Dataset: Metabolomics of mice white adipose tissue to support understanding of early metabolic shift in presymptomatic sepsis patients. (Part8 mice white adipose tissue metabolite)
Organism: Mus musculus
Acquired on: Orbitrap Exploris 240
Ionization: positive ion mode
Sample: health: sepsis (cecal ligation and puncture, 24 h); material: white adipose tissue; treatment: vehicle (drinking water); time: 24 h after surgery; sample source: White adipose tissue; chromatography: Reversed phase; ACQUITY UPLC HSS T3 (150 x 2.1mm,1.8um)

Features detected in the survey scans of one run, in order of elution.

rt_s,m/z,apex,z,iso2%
437,163.060,3.7e5,-,-
437,181.071,3.5e5,-,-
437,93.070,2.6e5,-,-
437,753.475,1.9e5,-,-
437,193.122,1.5e5,-,-
437,183.138,1.5e5,-,-
437,225.043,8.1e5,-,-
437,189.112,7.2e5,-,-
437,203.128,7.0e5,-,-
437,171.102,6.9e5,-,-
437,133.101,4.0e5,-,-
437,202.144,3.5e5,-,-
437,223.130,3.0e5,-,-
439,814.280,6.5e5,-,-
439,792.109,5.2e5,-,-
439,195.138,2.8e5,-,-
439,945.312,4.9e5,-,-
439,800.336,3.9e5,-,-
440,358.270,5.3e5,-,-
440,83.085,4.7e5,-,-
440,195.099,4.7e5,-,-
440,109.101,4.7e5,-,-
440,173.117,4.5e5,-,-
442,123.117,3.0e5,-,-
442,163.977,2.7e5,-,-
442,183.102,2.4e5,-,-
443,177.127,7.3e5,-,-
443,341.244,4.5e5,-,-
444,201.149,6.4e5,-,-
444,758.402,6.4e5,-,-
444,165.127,5.6e5,-,-
444,85.065,3.6e5,-,-
444,199.180,2.9e5,-,-
445,225.043,7.0e5,-,-
445,746.931,5.5e5,-,-
446,767.027,8.2e5,-,-
446,761.734,7.5e5,-,-
446,779.914,6.6e5,-,-
446,796.411,6.5e5,-,-
446,780.011,6.1e5,-,-
446,866.456,5.7e5,-,-
446,828.267,5.1e5,-,-
446,779.711,4.4e5,-,-
446,739.671,3.3e5,-,-
446,169.122,2.9e5,-,-
446,104.963,2.5e5,-,-
446,164.984,1.9e5,-,-
447,875.081,6.7e5,-,-
447,875.709,4.2e5,-,-
447,739.597,4.2e5,-,-
447,780.632,2.8e5,-,-
447,797.371,2.6e5,-,-
447,700.367,8.6e5,-,-
447,796.565,8.4e5,-,-
447,700.467,8.0e5,-,-
447,796.451,7.2e5,-,-
447,700.567,6.8e5,-,-
447,607.005,4.6e5,-,-
449,792.590,4.1e5,3,-
450,167.107,5.0e5,-,-
450,101.060,2.9e5,-,-
451,791.415,5.1e5,-,-
451,786.017,4.8e5,-,-
452,293.196,4.6e5,-,-
452,776.828,3.6e5,-,-
454,300.278,8.4e5,-,-
454,249.112,3.5e5,-,-
455,151.112,4.2e5,-,-
455,315.134,4.1e5,-,-
455,268.188,8.3e5,-,-
455,197.152,7.1e5,-,-
455,236.162,7.0e5,-,-
455,109.065,6.2e5,-,-
456,684.417,4.4e5,-,-
456,179.143,2.8e5,-,-
456,215.164,2.1e5,-,-
456,194.117,1.4e5,-,-
457,247.130,5.9e5,-,-
457,227.127,2.8e5,-,-
457,225.110,5.8e5,-,-
457,238.179,4.3e5,-,-
457,217.143,3.8e5,-,-
457,99.044,3.7e5,-,-
457,236.907,3.2e5,-,-
458,461.291,8.0e5,-,-
458,439.278,6.3e5,-,-
458,185.117,3.6e5,-,-
459,527.330,8.5e5,-,-
459,848.373,4.6e5,-,-
459,549.343,7.4e5,2,-
459,848.298,6.1e5,-,-
459,787.919,5.3e5,-,-
459,571.357,5.1e5,-,-
459,226.951,1.7e5,-,-
460,819.650,8.4e5,1,-
460,187.133,4.4e5,-,-
460,848.680,3.6e5,-,-
460,848.529,3.1e5,-,-
460,173.117,2.2e5,-,-
460,167.091,1.6e5,-,-
460,100.076,1.5e5,-,-
461,315.134,7.7e5,-,-
461,144.138,7.5e5,-,-
461,337.116,7.2e5,-,-
461,186.149,7.1e5,-,-
461,241.141,6.0e5,-,-
461,201.148,3.7e5,-,-
461,169.122,3.4e5,-,-
461,137.096,3.2e5,-,-
461,240.196,3.0e5,-,-
461,271.190,2.5e5,-,-
461,311.183,2.3e5,-,-
461,354.285,2.1e5,-,-
461,392.228,1.6e5,-,-
461,450.825,1.6e5,-,-
461,367.269,7.9e5,-,-
461,812.191,7.2e5,-,-
461,812.440,5.9e5,-,-
461,648.939,3.3e5,-,-
461,756.931,3.1e5,-,-
461,256.191,2.5e5,-,-
461,536.406,2.5e5,-,-
461,226.141,1.6e5,-,-
461,372.244,1.6e5,-,-
462,123.117,2.2e5,-,-
462,436.255,2.0e5,-,-
462,283.263,1.9e5,-,-
463,177.127,2.2e5,-,-
463,227.164,2.0e5,-,-
464,339.054,5.3e5,-,-
464,273.110,4.9e5,-,-
464,198.185,4.5e5,-,-
464,200.165,4.4e5,-,-
464,235.169,3.4e5,-,-
464,381.298,2.0e5,-,-
465,781.816,5.1e5,-,-
465,199.180,5.1e5,-,-
465,246.222,4.1e5,-,-
465,119.086,2.6e5,-,-
465,85.065,2.1e5,-,-
465,121.101,2.1e5,-,-
466,821.592,8.2e5,-,-
466,95.085,6.9e5,-,-
466,203.086,3.8e5,-,-
466,210.185,3.7e5,-,-
466,133.101,3.5e5,-,-
466,97.101,3.4e5,-,-
466,832.505,3.3e5,-,-
466,123.080,2.7e5,-,-
467,763.194,6.3e5,-,-
467,763.122,6.2e5,-,-
467,889.975,5.2e5,-,-
467,821.747,5.2e5,-,-
467,139.112,2.4e5,-,-
467,382.837,2.3e5,-,-
467,762.908,8.2e5,-,-
467,762.980,8.0e5,-,-
467,821.514,7.8e5,-,-
467,762.765,6.2e5,-,-
467,241.178,6.1e5,-,-
467,821.361,5.6e5,-,-
467,763.051,5.6e5,-,-
467,255.158,5.2e5,-,-
467,821.823,4.4e5,-,-
467,970.699,4.3e5,-,-
467,90.977,3.8e5,-,-
467,617.357,3.1e5,-,-
468,889.889,6.5e5,-,-
468,762.837,6.0e5,-,-
468,195.138,4.2e5,-,-
468,889.722,3.1e5,3,-
468,712.247,2.9e5,-,-
468,931.654,2.4e5,-,-
469,798.352,8.1e5,-,-
469,798.422,7.0e5,-,-
469,859.610,6.0e5,-,-
469,859.683,5.1e5,-,-
469,859.761,4.6e5,-,-
469,217.143,3.4e5,-,-
469,221.153,2.6e5,-,-
469,450.825,1.9e5,-,-
469,226.951,1.7e5,-,-
469,212.165,1.7e5,-,-
469,219.138,8.3e5,-,-
469,346.222,7.8e5,-,-
469,289.141,7.7e5,-,-
469,798.492,6.8e5,-,-
469,859.839,5.7e5,-,-
469,191.164,5.2e5,-,-
469,798.637,4.6e5,-,-
469,259.130,4.5e5,-,-
469,175.112,4.0e5,-,-
469,931.324,3.9e5,-,-
469,859.993,3.3e5,-,-
469,931.407,3.1e5,-,-
469,931.493,2.9e5,-,-
469,269.175,2.5e5,-,-
470,798.566,5.0e5,-,-
470,217.122,2.4e5,-,-
470,222.112,1.8e5,-,-
